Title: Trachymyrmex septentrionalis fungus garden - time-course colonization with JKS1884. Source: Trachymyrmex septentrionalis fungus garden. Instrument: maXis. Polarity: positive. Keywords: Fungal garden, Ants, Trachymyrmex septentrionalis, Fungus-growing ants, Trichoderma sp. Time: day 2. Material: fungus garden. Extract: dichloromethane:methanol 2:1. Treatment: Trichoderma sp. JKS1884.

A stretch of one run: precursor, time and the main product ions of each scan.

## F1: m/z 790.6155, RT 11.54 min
(722.6255 999) (723.6276 458) (420.2670 210) (724.6350 152) (421.2691 45) (723.5660 40) (725.6349 28) (176.0323 28)

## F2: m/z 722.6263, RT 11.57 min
(722.6243 999) (685.4339 144) (720.5134 79) (341.2809 78) (495.2668 64) (195.1024 60) (529.4330 60) (380.2761 58) (173.0944 57) (497.2613 55) (309.1895 54) (399.3946 51) (604.5043 51)

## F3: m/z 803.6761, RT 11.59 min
(803.6790 999) (734.6727 243) (735.6574 95) (250.0366 50) (734.6100 46) (239.1635 45) (188.1977 44) (117.9562 41) (777.5095 41) (359.0291 40) (453.1559 39) (735.6202 38) (299.0715 38) (181.1329 36) (336.1508 36) (731.5795 36) (735.7070 36) (247.9941 34) (484.3059 34) (412.2085 34) (272.0487 33)

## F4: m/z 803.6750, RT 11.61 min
(803.6752 999) (734.6605 240) (735.6650 150) (800.6333 89) (467.0880 70) (209.0709 60) (433.1938 60) (348.1149 59) (735.5693 59) (736.6774 57) (356.1520 55) (722.6447 51) (801.6833 50) (799.6116 50) (800.1345 47) (135.1140 46) (183.1782 45) (349.2036 45)

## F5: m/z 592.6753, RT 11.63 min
(592.6738 999) (356.3866 114) (590.6608 101) (300.3311 27) (340.3983 27) (338.3838 20) (272.2972 19) (205.0849 15) (219.2055 14) (367.1465 13) (273.2925 13) (412.7867 13) (307.0758 12) (207.1012 12) (295.2990 12) (309.3223 12) (281.1382 11) (576.6108 11) (513.9457 11) (589.5417 11)

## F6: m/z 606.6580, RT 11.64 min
(606.6545 999) (282.3180 128) (267.2753 101) (296.3300 81) (352.3910 67) (284.3316 62) (323.3295 60) (604.6562 58) (327.3326 58) (281.1101 56) (300.3332 55) (124.0927 54) (520.5669 48) (193.1125 48) (203.1853 42) (491.1462 42) (178.1702 41) (329.3541 41) (589.4877 41) (387.8831 41) (412.4207 40) (441.0779 40) (338.4003 39) (603.3533 39) (310.2661 38) (335.1884 38) (355.3846 38) (285.3257 38)

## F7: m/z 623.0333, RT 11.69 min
(623.0292 999) (540.0007 907) (620.6930 511) (477.9851 493) (558.0128 419) (300.3155 317) (393.9645 266) (415.9716 253) (455.9843 226) (289.9505 211) (475.9908 210) (413.9670 170) (329.9651 169) (621.4121 157) (331.9617 131) (248.9771 124) (372.9716 111) (383.1766 107) (269.9333 104) (290.9402 103) (333.9520 100) (123.0432 99) (416.9678 97) (309.9672 96) (291.9270 94) (519.2402 93) (165.0103 89) (541.0451 89)

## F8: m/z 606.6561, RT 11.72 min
(606.6503 999) (352.3902 109) (328.3629 92) (604.6352 89) (604.6795 88) (286.3067 71) (310.3135 64) (352.3576 62) (294.3133 54) (340.3627 54) (323.3265 52) (356.3906 51) (137.1263 49) (548.5747 48) (261.2119 46) (358.2355 46)

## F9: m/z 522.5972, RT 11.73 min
(522.5929 999) (296.3349 117) (520.5859 116) (270.3120 89) (328.3494 82) (268.2978 60) (239.2411 53) (212.1299 47) (284.3305 47) (520.5400 45) (102.0949 44) (227.0210 40) (267.2667 40) (214.1313 37) (171.0376 35) (283.3121 35) (200.2370 35) (455.3102 34)

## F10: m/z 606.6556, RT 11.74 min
(606.6562 999) (323.3210 84) (249.0565 76) (328.3647 76) (254.2748 75) (604.3962 73) (176.0674 69) (604.6510 68) (603.4749 67) (312.3611 62) (160.1750 61) (603.4420 60) (455.2963 59) (165.0895 57) (328.3270 57) (603.5176 57) (565.5894 54)

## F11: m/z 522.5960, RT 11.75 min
(522.5934 999) (268.3019 172) (520.5794 126) (300.3196 118) (296.3343 115) (270.3118 113) (267.2643 98) (328.3535 94) (282.3137 87) (520.5378 79) (352.3886 73) (110.1033 68) (298.3040 68) (455.2554 68) (297.3289 67) (269.3068 60) (225.0736 58) (240.2583 57) (323.3291 55) (254.2799 54)

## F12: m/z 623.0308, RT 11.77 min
(623.0358 999) (540.0027 759) (558.0159 433) (300.3257 405) (620.7085 341) (477.9904 297) (300.2826 277) (393.9667 260) (475.9935 219) (413.9732 207) (620.6235 205) (415.9825 189) (455.9825 182) (621.4200 171) (329.9518 150) (371.9649 122) (457.9960 122) (353.9608 118) (310.3402 116) (340.3553 113) (311.9465 111) (540.9960 108) (411.9914 107) (331.9460 98) (351.9706 98) (287.9456 97) (100.0802 95) (289.9431 93)

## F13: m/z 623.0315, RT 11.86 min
(623.0251 999) (540.0020 729) (558.0176 412) (477.9899 371) (620.7035 227) (300.3251 209) (393.9667 193) (415.9760 190) (300.2850 170) (331.9514 134) (455.9877 130) (620.6349 130) (352.3888 127) (541.0082 107) (413.9720 103) (621.3864 101) (285.3334 98) (274.9305 97) (373.9637 97) (476.0010 92) (99.9972 85) (308.9327 80) (263.9371 77) (351.9479 76) (244.9685 75) (541.0702 73) (311.9510 72) (519.0078 72)

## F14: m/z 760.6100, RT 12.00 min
(692.6172 999) (693.6165 399) (101.0711 104) (694.6447 91) (241.0890 79) (237.1359 74) (281.2261 66) (313.1986 63) (475.2310 59) (394.1807 58) (235.1193 57) (508.2425 57) (184.0729 57) (182.0144 56) (262.1403 53)

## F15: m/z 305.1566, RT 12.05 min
(305.1566 999) (100.0780 67) (231.0880 59) (179.0497 53) (303.1810 43) (303.1409 42) (245.0400 36) (161.1340 35) (236.1932 35)

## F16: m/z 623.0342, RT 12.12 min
(540.0059 999) (623.0342 993) (558.0173 436) (477.9832 255) (475.9890 236) (455.9863 215) (331.9526 154) (289.9432 151) (620.6981 133) (393.9690 123) (541.0005 114) (413.9750 105) (559.0172 102) (415.9681 88) (351.9561 87) (333.9492 84) (416.9697 78) (373.9633 76) (371.9615 75) (478.9879 74) (270.9810 66) (300.3222 62) (287.9450 60) (353.9550 58) (495.9978 55) (560.0231 53) (494.0039 50) (620.6264 49)

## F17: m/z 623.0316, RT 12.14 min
(540.0041 999) (623.0333 992) (477.9901 364) (558.0170 311) (393.9706 279) (475.9942 218) (455.9872 196) (413.9748 154) (541.0018 107) (331.9478 91) (395.9733 90) (415.9651 90) (457.9850 88) (289.9431 87) (287.9446 86) (478.9898 79) (351.9624 67) (269.9368 65) (620.6975 55) (290.9291 52) (559.0195 52) (621.4066 51) (245.9357 51) (391.9788 51) (411.9778 47) (311.9433 47) (291.9347 45) (267.9435 44)

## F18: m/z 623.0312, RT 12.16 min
(540.0065 999) (623.0323 877) (558.0173 424) (477.9904 393) (475.9924 256) (393.9723 233) (455.9860 194) (331.9545 148) (541.0073 146) (415.9719 146) (413.9761 115) (351.9566 98) (287.9478 82) (621.4234 71) (457.9837 68) (478.9800 63) (289.9400 55) (329.9558 52) (269.9371 51) (333.9485 49) (414.9749 49) (204.9743 46) (290.9324 46) (291.9372 44) (309.9538 44) (247.9301 44) (559.0181 42) (395.9707 42)

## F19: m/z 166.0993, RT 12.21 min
(124.0892 999) (125.0896 134) (107.0628 101) (123.0882 87) (109.0798 41) (148.0835 38) (106.0667 32) (121.0804 32) (145.0791 23) (164.1074 22)

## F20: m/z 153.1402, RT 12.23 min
(153.1392 999) (111.0941 68) (125.1099 52) (96.0763 47) (135.1040 41) (110.0768 40) (123.0915 39) (95.0689 37) (136.0772 37) (98.0902 35) (126.0692 32) (112.1110 30)

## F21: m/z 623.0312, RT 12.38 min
(540.0048 999) (623.0326 978) (477.9894 337) (558.0169 302) (393.9700 216) (475.9930 183) (455.9875 179) (413.9736 138) (415.9726 133) (331.9537 125) (541.0069 113) (457.9828 77) (351.9602 63) (289.9444 61) (353.9572 59) (373.9639 56) (478.9875 52) (333.9498 47) (290.9255 44) (269.9372 42) (329.9574 40) (287.9489 38) (291.9391 38) (559.0227 37) (411.9818 36) (204.9737 36) (371.9652 35)

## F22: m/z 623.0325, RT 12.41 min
(540.0057 999) (623.0321 974) (477.9885 431) (558.0170 352) (475.9930 238) (393.9706 224) (455.9865 192) (415.9703 169) (413.9769 150) (331.9535 129) (541.0073 123) (351.9592 100) (457.9834 68) (289.9433 68) (478.9878 55) (329.9569 55) (333.9471 49) (291.9406 48) (353.9563 46) (395.9670 43) (559.0190 41) (311.9471 41) (269.9375 39) (414.9680 37) (287.9468 36) (373.9642 36) (391.9739 36)

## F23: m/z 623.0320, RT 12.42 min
(540.0060 999) (623.0325 980) (477.9885 421) (558.0149 360) (393.9703 265) (455.9866 236) (475.9919 230) (415.9709 157) (413.9751 148) (331.9528 137) (541.0067 135) (351.9597 87) (289.9426 76) (457.9846 67) (353.9540 48) (290.9280 47) (478.9850 47) (287.9448 46) (373.9657 43) (559.0163 42) (269.9363 41) (333.9485 39) (395.9675 37) (352.9464 37) (329.9575 36) (391.9717 35)

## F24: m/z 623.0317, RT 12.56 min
(623.0325 999) (540.0056 995) (477.9886 415) (558.0161 361) (475.9936 254) (393.9699 240) (455.9875 206) (413.9760 164) (415.9725 158) (541.0061 144) (331.9539 126) (351.9597 87) (289.9426 74) (457.9833 71) (478.9874 55) (287.9471 54) (559.0201 51) (269.9380 50) (395.9673 50) (353.9567 48) (311.9463 43) (329.9560 41) (290.9278 41) (291.9394 40) (373.9636 40) (352.9447 38) (349.9646 37)

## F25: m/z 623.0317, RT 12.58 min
(623.0328 999) (540.0060 976) (477.9889 416) (558.0170 351) (393.9702 233) (475.9925 222) (455.9865 206) (415.9720 156) (413.9760 147) (331.9533 132) (541.0085 123) (351.9597 89) (289.9428 70) (457.9844 61) (353.9556 47) (373.9641 47) (269.9374 47) (478.9831 46) (290.9269 46) (395.9659 44) (333.9484 42) (329.9576 40) (559.0180 39) (287.9482 39) (291.9384 36)

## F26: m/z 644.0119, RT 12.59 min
(644.0079 999) (622.0215 190) (250.9316 160) (602.0181 143) (582.0117 130) (445.4703 80) (160.9890 73) (378.9290 69) (388.8727 69) (358.8777 67) (170.8666 66) (214.9193 65) (553.1320 65) (497.9937 59) (499.7087 59) (226.0311 55) (322.8703 55) (537.9935 55) (280.8870 53) (497.4246 53) (596.6708 53) (476.0053 52) (561.8516 52) (146.9858 51) (228.9331 51) (346.9908 51) (504.7140 50) (248.8889 49)

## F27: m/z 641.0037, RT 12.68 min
(602.0247 999) (582.0244 201) (603.0291 153) (641.0034 111) (540.0029 97) (604.0270 81) (581.9861 75) (567.8552 74) (258.9266 66) (308.9599 65) (498.7842 62) (540.9832 61) (443.1788 58) (194.9555 57) (601.9412 57) (282.8912 56) (499.9785 56) (528.1274 56) (310.9913 55) (380.7930 55) (521.8867 55) (535.6562 55)

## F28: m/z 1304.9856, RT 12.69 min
(701.9644 999) (703.9620 451) (1304.9806 231) (622.0396 189) (683.9553 165) (702.9650 101) (705.9877 95) (685.9434 79) (711.9573 77) (704.9560 63) (684.9528 57) (623.0287 44) (941.6340 44) (254.8888 43) (286.9252 42) (724.9976 39) (288.9302 36) (1006.0135 36) (1070.0988 36) (1044.8246 33) (266.9160 32) (703.0339 31) (1060.4060 30) (210.0244 29) (874.1955 29) (365.9284 28) (945.7660 28) (590.5953 27)

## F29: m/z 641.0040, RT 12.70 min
(602.0237 999) (601.9714 139) (622.0372 126) (518.0005 117) (603.0173 104) (540.0054 97) (637.9581 90) (266.9036 65) (504.1364 62) (393.9689 60) (527.8155 59) (507.7957 57) (109.0695 55) (544.7058 55) (534.7342 54) (282.8761 50) (534.6603 50) (542.0042 48) (228.9225 47) (446.7766 47) (264.9374 45) (250.9334 44) (416.0265 44) (520.0189 44) (531.3411 44) (597.9614 43) (607.9102 43) (422.7592 42)

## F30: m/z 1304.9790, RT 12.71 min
(701.9643 999) (703.9617 260) (702.9617 209) (622.0285 196) (1304.9729 192) (711.9595 143) (683.9542 123) (623.0275 64) (704.9631 62) (685.9532 43) (210.9210 41) (791.9740 38) (705.9933 37) (399.8814 36) (870.1634 35) (889.2084 35) (817.6681 34) (934.4362 34) (681.9528 33) (1009.3563 32) (316.8636 31) (943.2425 31) (761.1178 30) (845.5400 29) (713.9702 29) (271.0394 28) (684.9542 27) (528.7983 26)

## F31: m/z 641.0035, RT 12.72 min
(602.0227 999) (603.0248 178) (641.0054 168) (540.0139 105) (622.0280 89) (603.9901 71) (582.0204 61) (361.9882 56) (542.1753 52) (455.9793 50) (637.9888 50) (540.6791 47) (268.8851 46) (336.8564 45) (617.9716 44) (623.0283 41) (410.7063 39) (561.9756 39) (354.8768 37)

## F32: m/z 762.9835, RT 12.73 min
(695.9730 999) (677.9648 693) (721.9592 621) (622.0213 564) (602.0187 545) (739.9628 467) (678.9595 260) (722.9615 225) (540.0010 197) (603.0260 152) (696.9771 130) (705.9833 125) (740.9444 116) (738.9785 103) (519.9983 101) (455.9801 99) (655.9754 95) (393.9673 87) (739.9129 87) (477.9877 86) (518.0093 83) (541.0098 80) (576.7104 72) (415.9835 72) (635.9505 71) (675.9781 70) (437.9814 68) (677.8157 68)

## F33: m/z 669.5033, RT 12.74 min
(622.0293 999) (623.0325 162) (602.0269 128) (540.0131 89) (624.0421 30) (582.0275 27) (648.9953 22) (485.8615 21) (558.0247 20)

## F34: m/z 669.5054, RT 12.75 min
(622.0296 999) (623.0321 119) (602.0280 112) (540.0024 49) (624.0352 47) (603.0472 32) (621.9418 31) (641.0130 25)

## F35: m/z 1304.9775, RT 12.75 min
(701.9638 999) (703.9625 399) (1304.9738 254) (622.0318 194) (702.9715 157) (683.9709 96) (685.9423 89) (711.9406 76) (623.0129 71) (683.9309 63) (873.8179 57) (704.9643 55) (684.9700 51) (713.9481 43) (1030.2540 36) (651.0967 34) (802.3163 34) (920.9227 33) (797.0850 31) (900.6157 31) (838.7919 31) (367.1050 30) (1177.7188 30) (335.9083 30) (624.6334 29) (663.9721 29) (723.9943 29) (1017.4551 29)

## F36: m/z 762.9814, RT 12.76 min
(695.9718 999) (677.9628 918) (739.9672 891) (602.0158 566) (721.9366 516) (622.0303 374) (540.0078 280) (740.9730 275) (722.9656 190) (705.9848 177) (693.9773 173) (675.9574 157) (697.0035 137) (393.9776 134) (694.9841 127) (538.0213 126) (696.9625 105) (678.9826 97) (603.0263 93) (655.9722 87) (477.9875 84) (711.9304 80) (383.7260 78) (329.9543 73) (724.0256 72) (424.8825 70) (502.0019 70) (471.2633 69)

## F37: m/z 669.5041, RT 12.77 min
(622.0304 999) (602.0198 172) (623.0298 151) (540.0123 54) (624.0358 45) (639.4890 27) (640.9981 26) (603.0486 26) (520.0072 22) (603.0193 21) (331.9519 20)

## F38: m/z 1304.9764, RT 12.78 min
(701.9601 999) (703.9682 619) (683.9512 306) (622.0296 302) (702.9644 267) (705.9921 155) (704.9643 126) (711.9511 124) (685.9529 96) (681.9648 73) (623.0412 71) (701.8926 54) (885.0877 53) (861.3052 52) (711.8790 52) (1017.6728 48) (683.8966 47) (572.4492 47) (466.7383 46) (1190.9662 45) (738.0018 43) (458.9259 40) (918.5599 40) (756.5566 39) (373.0049 38) (1166.7562 38) (652.3425 37) (822.9366 37)

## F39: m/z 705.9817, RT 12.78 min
(644.0107 999) (602.0156 323) (705.9763 310) (622.0237 191) (645.0240 176) (250.9384 116) (685.9532 72) (603.0425 69) (623.0325 68) (346.0644 66) (643.9481 64) (266.9099 60) (287.9191 60) (421.7791 58) (641.6506 58) (124.9600 57) (594.7161 57) (134.0018 54) (199.0459 54) (582.0174 53) (592.7133 52) (544.9612 51) (413.1440 50) (677.9658 50) (476.0110 49) (549.9630 49) (170.9861 48)

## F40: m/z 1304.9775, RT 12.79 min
(701.9567 999) (703.9605 783) (622.0240 412) (1304.9750 266) (702.9649 255) (711.9513 226) (683.9581 139) (704.9584 135) (705.9868 108) (685.9590 96) (685.9211 84) (623.0328 80) (844.3385 80) (713.9625 73) (1177.4291 65) (588.3940 63) (593.1575 61) (266.9179 60) (851.8603 59) (659.2989 56) (684.9360 56) (1047.2948 55) (266.7841 54) (378.9614 51) (894.6910 51) (661.7763 49) (803.1324 49)

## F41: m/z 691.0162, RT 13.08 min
(602.0202 999) (540.0040 795) (519.9966 294) (582.0214 265) (648.9911 238) (477.9878 220) (603.0303 182) (675.9549 164) (622.0240 161) (649.9891 130) (541.0112 113) (583.0162 98) (478.9828 92) (649.4887 92) (676.9553 85) (181.0289 84) (393.9696 84) (650.4886 78) (542.0063 73) (587.9549 68) (353.9578 62) (274.9246 61) (415.9565 61) (651.9855 60) (457.9785 58) (290.0203 57) (638.9699 55) (648.0005 54)

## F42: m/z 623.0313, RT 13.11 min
(540.0055 999) (623.0319 907) (477.9885 387) (558.0157 368) (393.9696 231) (475.9925 220) (455.9857 214) (413.9753 146) (415.9719 140) (331.9535 110) (541.0074 109) (351.9605 97) (289.9420 79) (457.9824 75) (287.9484 48) (395.9656 46) (478.9828 45) (559.0188 43) (353.9555 42) (290.9278 42) (291.9370 41) (269.9370 40) (329.9571 35) (125.9933 35)

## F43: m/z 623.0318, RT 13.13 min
(540.0049 999) (623.0316 973) (477.9887 388) (558.0173 332) (475.9932 227) (393.9699 226) (455.9868 195) (413.9755 137) (415.9719 134) (541.0081 124) (331.9527 119) (351.9608 81) (457.9816 62) (289.9426 61) (353.9572 49) (269.9357 48) (478.9862 44) (287.9470 44) (395.9658 39) (329.9565 39) (559.0197 38) (373.9668 38) (333.9496 34)

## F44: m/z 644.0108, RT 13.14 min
(602.0286 999) (644.0166 864) (603.0216 194) (518.0180 142) (562.0075 127) (475.9840 78) (338.0031 77) (542.0099 72) (188.0076 70) (640.9851 70) (601.9634 65) (637.9625 60) (456.9456 59) (505.8131 59) (467.9452 52) (518.2294 51) (598.9514 51) (319.8287 51) (234.0649 47) (273.9251 47) (436.0480 47) (414.9539 45) (479.9996 45)

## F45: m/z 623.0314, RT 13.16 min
(540.0054 999) (623.0319 895) (477.9880 400) (558.0167 352) (393.9699 231) (475.9927 229) (455.9874 191) (413.9763 147) (541.0084 131) (415.9715 128) (331.9528 111) (351.9592 95) (457.9823 69) (289.9422 62) (353.9547 49) (287.9474 48) (478.9883 47) (395.9646 43) (291.9383 42) (373.9620 42) (269.9354 42) (290.9280 42) (333.9492 40) (329.9575 38) (559.0200 38) (352.9467 36)

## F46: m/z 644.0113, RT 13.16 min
(644.0106 999) (602.0223 622) (603.0307 86) (540.0105 68) (518.0113 65) (562.0164 65) (309.9493 63) (641.9703 53) (522.0118 50) (298.8755 47) (558.1366 43) (189.9606 42) (346.8326 42) (191.0221 41) (603.9637 41) (637.9855 41) (389.8787 40) (533.9716 40) (639.9685 40) (168.0024 40) (290.9241 39) (582.0308 39) (615.9645 39)

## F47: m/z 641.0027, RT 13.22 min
(602.0213 999) (640.9987 157) (603.0302 137) (637.9846 124) (581.9999 102) (540.0092 98) (604.0389 74) (518.0059 71) (601.9501 70) (583.0221 56) (622.0198 54) (290.9469 46) (338.8834 41) (416.9637 37) (456.9940 37) (544.9977 37) (169.1598 37) (623.0590 37) (249.0019 36)

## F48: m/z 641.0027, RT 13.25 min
(602.0213 999) (603.0345 180) (540.0117 55) (518.0043 55) (582.0196 54) (455.9843 53) (622.0415 42) (396.9842 40) (248.9754 39) (538.0046 34) (369.9000 32) (459.9853 32) (601.9526 31)

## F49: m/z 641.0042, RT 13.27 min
(602.0215 999) (603.0257 155) (540.0063 149) (582.0148 122) (641.0068 122) (204.9753 102) (542.0110 74) (604.0264 66) (475.9627 61) (623.9949 59) (205.0132 56) (617.9627 53) (622.0371 52) (624.0474 50) (637.9805 50) (580.0554 49) (448.8688 48) (603.9892 47)

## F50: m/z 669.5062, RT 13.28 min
(622.0320 999) (623.0319 156) (602.0169 135) (540.0103 82) (624.0347 51) (648.9691 29) (305.0441 27) (337.9994 27) (306.0187 26) (457.9872 24) (583.0499 24) (605.0505 23) (638.0281 23)

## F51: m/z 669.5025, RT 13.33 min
(622.0279 999) (623.0270 177) (602.0223 152) (539.9971 130) (648.9937 35) (540.9977 31) (477.9994 28) (639.4864 27) (603.0136 25) (639.0142 23) (359.9594 20)
